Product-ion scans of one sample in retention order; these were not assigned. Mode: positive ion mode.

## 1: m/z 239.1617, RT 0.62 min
83.0852 6
84.9596 6
91.0571 12
192.9107 9
202.8954 22
220.9057 100
221.0839 12
221.9080 9
224.0852 6
239.1621 87

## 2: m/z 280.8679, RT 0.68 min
174.9688 14
186.9677 8
208.8825 41
226.8933 100
231.8983 10
234.9897 4
249.9091 7
252.9996 7
253.8805 6
263.9049 20

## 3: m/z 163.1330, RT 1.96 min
81.0005 14
84.9597 100
100.0243 13
102.9703 21
105.0335 62
121.0646 10
125.9863 14
140.9723 10
143.9966 12
145.0649 10

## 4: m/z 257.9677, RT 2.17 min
225.8860 3
234.9514 100
235.9518 3
252.9617 11
257.9668 19

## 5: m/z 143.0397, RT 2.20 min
60.9580 7
79.0178 8
84.9597 100
88.0231 8
97.0076 9
102.9702 18
118.9674 7
120.0236 62
120.9808 5
125.9861 6

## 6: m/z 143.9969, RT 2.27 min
79.0178 12
84.9597 100
88.0231 15
97.0076 5
102.9702 19
120.0236 24
120.9809 6
121.9661 16
122.0192 22
125.9862 6

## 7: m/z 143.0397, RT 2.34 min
60.9579 11
79.0178 6
84.9597 100
88.0231 6
97.0076 12
102.9702 17
118.9673 8
120.0236 84
125.9861 6
143.0397 6

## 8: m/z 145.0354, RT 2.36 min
62.9293 14
84.9597 60
97.0077 5
102.9702 11
103.9555 8
120.9808 4
121.9661 100
122.0192 83
125.9862 3
145.0352 12

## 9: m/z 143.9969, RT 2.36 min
62.9293 6
84.9597 100
97.0076 7
102.9702 20
120.0236 28
120.9808 6
121.9661 46
122.0192 28
125.9862 6
143.9969 5

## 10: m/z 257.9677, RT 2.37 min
84.9597 2
192.9104 3
225.8854 3
234.9512 100
235.9513 3
252.9624 11
257.9673 23

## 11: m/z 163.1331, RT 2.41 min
82.0137 13
84.9597 30
100.0243 100
102.9701 6
105.0334 27
118.0349 38
123.0400 22
139.9819 11
140.0294 8
140.9726 14

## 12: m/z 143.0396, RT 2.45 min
60.9580 12
84.9597 99
97.0076 16
102.0130 6
102.9702 19
118.9675 10
120.0236 100
120.9808 6
125.9862 6
143.0395 9

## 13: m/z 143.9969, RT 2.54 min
62.9293 8
79.0179 6
84.9597 100
97.0075 8
102.9702 18
120.0236 39
120.9808 6
121.9661 61
122.0192 36
125.9862 6

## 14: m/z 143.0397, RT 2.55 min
60.9579 15
84.9597 83
97.0076 16
102.0131 5
102.9702 16
118.9675 8
120.0236 100
120.9808 5
125.9862 6
143.0396 8

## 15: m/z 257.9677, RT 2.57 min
192.9105 3
225.8854 2
234.9515 100
235.9504 2
252.9624 15
257.9679 26

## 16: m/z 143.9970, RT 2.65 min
60.9579 8
62.9293 10
79.0179 9
84.9597 100
88.0232 7
97.0076 11
102.9702 18
120.0236 44
121.9661 76
122.0192 41

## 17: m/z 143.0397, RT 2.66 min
60.9580 16
79.0179 9
84.9597 70
88.0232 7
97.0076 15
102.0130 5
102.9702 12
118.9675 7
120.0236 100
143.0395 8

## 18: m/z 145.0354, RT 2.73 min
62.9293 15
84.9597 29
97.0076 4
102.9702 6
103.9555 7
120.0239 2
121.9661 100
122.0192 77
145.0352 11

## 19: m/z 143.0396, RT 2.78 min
60.9579 20
70.0126 6
79.0179 43
84.9597 68
88.0231 41
97.0076 14
102.9703 12
118.9675 7
120.0236 100
143.0393 8

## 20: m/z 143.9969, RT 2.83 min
60.9579 12
62.9293 13
79.0178 14
84.9597 100
88.0231 12
97.0076 12
102.9702 18
120.0236 54
121.9661 97
122.0192 48

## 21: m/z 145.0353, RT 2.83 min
62.9292 14
84.9597 28
97.0075 5
102.9701 6
103.9554 8
120.0235 2
121.9661 100
122.0191 73
145.0352 11

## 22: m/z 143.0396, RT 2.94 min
60.9579 19
79.0179 9
84.9597 55
88.0231 9
97.0076 15
102.0130 5
102.9702 9
118.9675 6
120.0236 100
143.0410 10

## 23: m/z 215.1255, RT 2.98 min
92.9494 3
131.9298 16
133.9273 13
149.9402 27
150.9418 3
151.9381 32
172.9573 3
173.0003 3
174.9539 4
215.1252 100

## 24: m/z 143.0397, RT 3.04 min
56.9651 8
60.9579 22
70.0126 9
79.0178 56
84.9597 54
88.0231 47
97.0076 16
102.9702 10
120.0236 100
143.0411 10

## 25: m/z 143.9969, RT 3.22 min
60.9579 15
62.9293 13
79.0178 26
84.9597 68
88.0231 24
97.0076 11
102.9702 13
120.0235 46
121.9661 100
122.0192 49

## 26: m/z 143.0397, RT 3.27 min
60.9579 26
79.0178 33
84.9597 44
88.0231 27
97.0075 16
102.0130 6
102.9702 7
118.9675 7
120.0235 100
143.0408 10

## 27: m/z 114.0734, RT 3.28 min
71.0292 13
72.9371 27
73.0468 35
80.0343 4
90.9477 11
91.0573 100
92.0559 2
93.0367 2
114.0734 16

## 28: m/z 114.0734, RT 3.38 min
71.0291 13
72.9371 21
73.0468 38
80.0343 4
90.9476 9
91.0573 100
92.0560 3
93.0366 2
114.0734 16

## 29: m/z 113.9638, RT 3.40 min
71.0292 12
72.9371 23
73.0468 39
80.0344 4
90.9476 8
91.0573 100
93.0366 2
113.9636 5

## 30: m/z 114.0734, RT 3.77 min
71.0291 10
72.9371 11
73.0468 42
80.0343 4
90.9477 4
91.0573 100
92.0559 2
114.0734 16

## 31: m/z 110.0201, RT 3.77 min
56.9651 7
67.0544 9
72.9371 4
77.9987 6
81.0699 5
87.0040 100
88.0042 4
88.0231 7
96.0093 18
110.0201 5

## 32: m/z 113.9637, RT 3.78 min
71.0291 10
72.9371 11
73.0468 42
80.0343 4
90.9476 3
91.0573 100
93.0366 2
113.9636 2

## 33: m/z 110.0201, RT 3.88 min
56.9651 6
67.0544 4
72.9371 3
77.9986 6
87.0040 100
88.0040 4
88.0231 7
96.0093 18
97.0094 4
110.0199 7

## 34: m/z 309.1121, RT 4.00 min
59.0493 4
220.9062 5
227.0587 17
245.0694 100
246.0720 5
263.0799 75
264.0846 3
268.0860 14
286.0957 9
286.9211 3

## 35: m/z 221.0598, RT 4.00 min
56.9651 21
97.9913 20
116.0020 27
134.0126 25
157.0170 14
174.9850 59
175.0277 100
193.0382 57
198.0008 45
198.0435 14

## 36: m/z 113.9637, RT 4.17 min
62.0239 5
69.0336 6
71.0291 100
72.9371 52
80.0343 35
90.9476 24
91.0010 7
94.0451 8
100.0244 5
113.9635 14

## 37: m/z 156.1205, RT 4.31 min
56.9651 100
72.9371 40
90.9477 18
97.9913 36
105.0730 43
113.9637 94
115.9640 87
131.9742 41
133.1043 18
133.9746 27

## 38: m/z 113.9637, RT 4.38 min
69.0335 4
71.0292 100
72.9371 40
80.0343 32
90.9477 19
91.0010 7
94.0450 10
96.0807 4
100.0244 4
113.9635 9

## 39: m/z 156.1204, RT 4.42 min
56.9651 100
72.9371 44
90.9476 21
97.9913 35
105.0730 50
113.9636 99
115.9640 93
131.9741 46
133.1042 21
133.9745 28

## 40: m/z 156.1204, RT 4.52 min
56.9651 92
72.9371 45
90.9476 20
97.9913 33
105.0729 54
113.9636 100
115.9640 89
131.9741 44
133.1042 21
133.9745 26

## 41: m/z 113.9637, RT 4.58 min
69.0336 6
71.0291 100
72.9372 43
80.0343 32
90.9477 19
91.0011 11
94.0450 8
96.0808 5
100.0242 5
113.9636 11

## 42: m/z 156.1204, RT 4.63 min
56.9651 98
72.9371 46
90.9476 20
97.9912 32
105.0729 62
113.9636 100
115.9640 90
131.9741 42
133.1042 25
133.9745 31

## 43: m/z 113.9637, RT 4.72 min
62.0239 5
69.0337 5
71.0291 100
72.9372 41
80.0343 40
90.9477 17
91.0011 14
94.0451 12
96.0805 5
113.9637 10

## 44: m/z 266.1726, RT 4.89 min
101.9496 29
119.9602 9
137.9709 16
160.9871 47
178.9971 14
184.0025 7
202.8949 9
220.9060 60
238.9157 17
266.1725 100

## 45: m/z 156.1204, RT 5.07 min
56.9651 64
72.9371 41
90.9476 17
97.9913 23
105.0730 100
113.9637 96
115.9640 75
131.9742 36
133.1042 39
133.9745 21

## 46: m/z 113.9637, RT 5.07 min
62.0239 4
71.0291 100
72.9371 26
79.0544 4
80.0343 37
90.9476 10
91.0011 9
94.0451 7
100.0240 4
113.9636 6

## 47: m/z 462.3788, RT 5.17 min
83.0852 7
263.2376 8
285.8168 6
303.0211 6
323.3936 6
325.2739 23
325.8091 47
343.2836 100
343.8197 11
462.3780 25

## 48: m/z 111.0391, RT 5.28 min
56.9650 7
69.0700 3
72.9371 3
77.9988 3
87.0040 100
88.0041 10
88.0229 8
96.0093 34
97.0095 7
97.0282 7

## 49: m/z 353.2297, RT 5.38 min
84.9597 6
192.9107 8
220.9051 11
230.8895 6
238.9162 8
248.9005 69
266.9102 43
288.9273 27
289.9280 7
353.2292 100

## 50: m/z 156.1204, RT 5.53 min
56.9651 31
72.9371 33
90.9476 13
97.9912 14
105.0730 100
113.9637 70
115.9640 57
131.9742 30
133.1042 38
133.9746 15

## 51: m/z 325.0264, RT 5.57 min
56.9651 16
84.9597 7
167.0047 5
260.1162 19
260.9319 7
293.1857 8
297.0314 100
305.0276 8
315.0418 74
320.0466 6

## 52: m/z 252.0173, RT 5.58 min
84.9597 22
211.1688 6
228.0229 16
229.0010 100
229.0203 14
230.0007 29
230.9985 26
247.0116 34
248.0116 7
249.0094 6

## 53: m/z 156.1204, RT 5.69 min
56.9651 24
72.9371 29
97.9913 10
105.0730 100
113.9637 55
115.9640 41
128.0889 12
131.9742 21
133.1042 36
133.9745 12

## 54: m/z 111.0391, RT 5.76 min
56.9651 7
60.0446 4
87.0041 100
88.0040 8
88.0231 7
96.0093 23
97.0097 8
97.0284 2

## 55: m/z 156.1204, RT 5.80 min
56.9651 17
72.9371 23
77.0417 8
105.0730 100
113.9637 48
115.9640 35
128.0889 11
131.9742 18
133.1042 36
133.9746 9

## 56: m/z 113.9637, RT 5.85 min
62.0238 5
69.0335 3
71.0291 100
72.9371 17
80.0343 35
90.9477 7
91.0010 13
94.0451 8
100.0242 5
113.9633 3

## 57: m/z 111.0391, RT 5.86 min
56.9650 2
72.9372 4
77.9988 5
87.0040 100
88.0041 7
88.0231 8
96.0093 27
97.0096 5
98.0070 2

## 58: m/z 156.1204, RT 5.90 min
56.9651 34
72.9371 44
90.9477 13
97.9913 15
105.0729 86
113.9636 100
115.9640 67
131.9741 38
133.1042 30
133.9745 18

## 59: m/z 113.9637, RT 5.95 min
62.0238 4
71.0291 100
72.9371 17
80.0343 35
90.9475 8
91.0011 16
91.9993 3
94.0451 7
100.0242 4
113.9637 4

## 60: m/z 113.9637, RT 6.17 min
62.0239 3
71.0291 100
72.9372 15
80.0343 35
90.9477 5
91.0010 13
94.0450 9
100.0062 3
100.0243 3
113.9636 3

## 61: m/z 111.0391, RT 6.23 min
56.9650 2
72.9371 4
77.9987 4
87.0040 100
90.9477 4
96.0093 28
97.0094 8
99.0133 4

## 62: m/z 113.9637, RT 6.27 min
62.0240 4
71.0291 100
72.9371 16
80.0343 35
90.9476 6
91.0011 21
91.9996 4
94.0450 10
100.0242 5
113.9637 3

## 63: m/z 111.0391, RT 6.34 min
77.9988 2
87.0040 100
88.0042 4
90.9478 4
96.0094 28
97.0095 7

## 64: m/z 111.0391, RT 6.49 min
77.9987 2
87.0040 100
88.0042 5
88.0231 4
90.9476 2
96.0092 21
97.0095 11

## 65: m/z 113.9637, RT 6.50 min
62.0240 4
71.0291 100
72.9371 10
80.0343 37
90.9477 4
91.0011 19
91.9994 4
94.0450 11
100.0242 4
113.9635 3

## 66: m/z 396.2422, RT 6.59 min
339.6977 8
355.2141 31
373.2257 100
396.2427 15

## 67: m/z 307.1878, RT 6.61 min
84.9598 8
170.9968 32
189.0069 22
202.8948 32
220.9059 100
238.9161 30
243.9228 24
260.8768 7
279.1272 26
307.1880 69

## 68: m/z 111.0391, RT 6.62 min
72.9371 5
87.0040 100
88.0035 7
88.0230 4
96.0092 27
97.0094 6

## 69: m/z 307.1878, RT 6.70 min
81.9421 4
84.9599 5
170.9963 7
189.0074 15
202.8953 22
220.9060 80
238.9170 14
243.9224 17
279.1248 7
307.1873 100

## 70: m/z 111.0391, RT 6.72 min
72.9371 5
77.9988 6
87.0040 100
88.0038 8
96.0092 23
97.0092 8

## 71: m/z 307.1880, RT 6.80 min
158.9964 7
170.9966 11
189.0066 30
202.8947 27
212.0237 8
220.9054 100
238.9165 23
243.9220 27
265.0231 9
307.1877 55

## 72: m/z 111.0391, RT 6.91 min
72.9372 5
77.9988 2
87.0040 100
88.0042 7
96.0092 27
97.0095 12

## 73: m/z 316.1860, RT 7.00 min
76.9818 3
106.0862 3
109.9649 2
155.0186 3
187.1116 55
188.1150 14
252.8966 3
270.9053 5
276.1591 22
316.1850 100

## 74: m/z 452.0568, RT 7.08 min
84.9596 23
214.9778 3
267.7221 3
316.1873 4
325.0147 12
343.0254 21
411.0296 92
429.0403 100
452.0557 18

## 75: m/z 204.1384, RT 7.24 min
72.9370 4
111.9682 2
112.9667 3
113.9636 100
121.9570 4
131.9742 43
154.9902 25
204.1381 54

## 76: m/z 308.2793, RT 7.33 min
89.0595 6
202.8954 26
203.9025 5
220.8856 6
220.9058 100
221.9081 15
225.9118 6
238.9175 24
243.9218 31
245.0685 4

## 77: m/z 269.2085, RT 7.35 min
97.0771 6
197.1041 6
204.9329 28
228.2316 27
269.2094 100

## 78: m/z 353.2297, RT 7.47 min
142.9383 40
192.9110 7
220.9056 9
238.9155 10
248.9008 47
266.9104 27
289.9280 5
306.9057 16
311.1253 41
353.2305 100

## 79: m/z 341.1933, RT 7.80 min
141.0885 100
178.1100 6
185.0770 8
229.0685 95
241.1405 27
285.1303 57
296.2931 59

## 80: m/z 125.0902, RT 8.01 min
83.0603 31
107.0603 6
125.0905 100

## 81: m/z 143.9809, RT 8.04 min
62.9293 14
79.0178 10
88.0231 9
103.9554 8
121.9661 100

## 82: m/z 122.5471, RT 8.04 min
56.9651 37
79.0179 88
82.0650 56
88.0232 100

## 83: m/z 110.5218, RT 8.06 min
87.0040 100
88.0042 20
90.9421 2
90.9481 4
96.0093 33
97.0095 23

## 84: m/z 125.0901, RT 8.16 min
83.0604 31
107.0604 6
125.0906 100

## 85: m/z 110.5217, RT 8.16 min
72.9373 4
77.9987 3
82.9544 2
87.0041 100
88.0043 18
96.0094 30
97.0097 26

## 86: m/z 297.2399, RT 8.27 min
201.1038 3
233.8995 62
251.9096 6
256.2629 4
256.9162 14
297.2400 100

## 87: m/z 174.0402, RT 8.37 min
62.0386 9
115.8412 11
118.9677 14
132.0806 23
151.0241 23
151.9398 12
169.0345 100

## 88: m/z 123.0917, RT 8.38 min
82.0651 2
123.0916 100

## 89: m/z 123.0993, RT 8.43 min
82.0651 100

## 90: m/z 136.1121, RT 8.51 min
121.0885 3
136.1121 100

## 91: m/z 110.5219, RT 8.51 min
77.9986 4
80.9588 3
87.0040 100
88.0041 5
90.9143 3
96.0093 26
97.0097 25

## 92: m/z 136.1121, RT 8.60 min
121.0884 3
136.1120 100

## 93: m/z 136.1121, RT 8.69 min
121.0886 4
136.1120 100

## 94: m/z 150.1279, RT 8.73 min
87.0040 10
96.0089 1
96.0241 1
103.0723 1
110.0198 3
122.0830 1
126.8558 1
135.1052 1
150.1278 100

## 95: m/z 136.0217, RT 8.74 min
121.0885 18
136.0215 100

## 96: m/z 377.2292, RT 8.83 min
57.0702 100
100.0756 14
156.1384 54

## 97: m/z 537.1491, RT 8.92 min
73.0469 26
91.0573 87
114.0733 20
167.0555 37
223.0632 46
225.0427 27
285.0095 66
299.0613 100
300.0624 29
355.0696 48

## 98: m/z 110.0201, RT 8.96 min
63.1575 5
72.2236 5
80.2229 6
87.0041 100
93.2180 6
96.0091 13
98.5121 40

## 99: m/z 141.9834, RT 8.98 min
53.0432 2
59.9305 14
100.9569 10
116.9720 11
118.9674 100
141.9835 19

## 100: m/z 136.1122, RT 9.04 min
121.0886 3
136.1121 100

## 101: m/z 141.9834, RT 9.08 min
59.9305 14
100.9567 8
116.9719 8
118.9674 100
119.9674 3
125.1509 2
139.9874 9
141.9830 24

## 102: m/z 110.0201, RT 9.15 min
80.1134 6
87.0042 100
96.0089 8

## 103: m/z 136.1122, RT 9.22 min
121.0889 2
136.1120 100

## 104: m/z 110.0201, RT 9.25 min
64.9980 7
87.0040 100
96.0093 16

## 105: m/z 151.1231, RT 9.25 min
78.9990 4
87.0038 10
88.0042 41
97.0095 41
110.0196 4
111.0202 66
115.9638 10
120.0253 7
133.9743 7
151.1226 100

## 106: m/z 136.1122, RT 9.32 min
121.0885 4
136.1121 100

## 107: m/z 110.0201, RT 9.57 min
54.9307 6
64.5220 5
68.8162 6
87.0040 100
98.5117 24

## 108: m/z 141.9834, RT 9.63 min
59.9305 14
100.9566 3
116.9718 13
118.9674 100
139.9878 5
141.9834 22

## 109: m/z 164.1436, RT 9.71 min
123.0916 100
124.0948 5
164.1434 56

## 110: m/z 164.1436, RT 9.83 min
123.0916 100
124.0951 5
164.1434 71

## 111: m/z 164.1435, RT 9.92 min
122.0962 3
123.0916 100
124.0951 5
164.1433 88

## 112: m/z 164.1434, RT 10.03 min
122.0963 4
123.0916 87
124.0951 4
164.1433 100

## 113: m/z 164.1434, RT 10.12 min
122.0966 4
123.0916 54
124.0951 3
164.1434 100

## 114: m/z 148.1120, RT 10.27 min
64.9274 18
105.9537 8
123.9643 100
124.9682 6
148.1120 21

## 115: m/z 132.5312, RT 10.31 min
88.0042 100
89.0020 78
97.0095 72
98.0072 66
101.0115 5
106.0142 13
111.0203 33
112.0179 41
115.9642 28
117.9594 20

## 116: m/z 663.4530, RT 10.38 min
57.0702 4
60.9758 2
382.3074 3
383.1422 9
439.2029 46
495.1971 5
495.2654 100
496.2719 5
551.3276 19
632.5682 3

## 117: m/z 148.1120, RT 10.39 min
64.9274 16
105.9536 6
123.9643 100
124.9679 7
148.1119 67

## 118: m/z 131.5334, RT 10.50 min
58.0734 6
75.0996 6
87.0040 39
88.0042 93
89.0018 19
96.0093 6
97.0094 100
110.0201 8
111.0202 27
115.9643 18

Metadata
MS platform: Q Exactive
Study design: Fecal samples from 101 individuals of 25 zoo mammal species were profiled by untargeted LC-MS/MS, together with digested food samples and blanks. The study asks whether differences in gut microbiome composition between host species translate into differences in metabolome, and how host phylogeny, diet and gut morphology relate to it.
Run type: blank
Method: LC-MS/MS, Q Exactive, DDA
Dataset: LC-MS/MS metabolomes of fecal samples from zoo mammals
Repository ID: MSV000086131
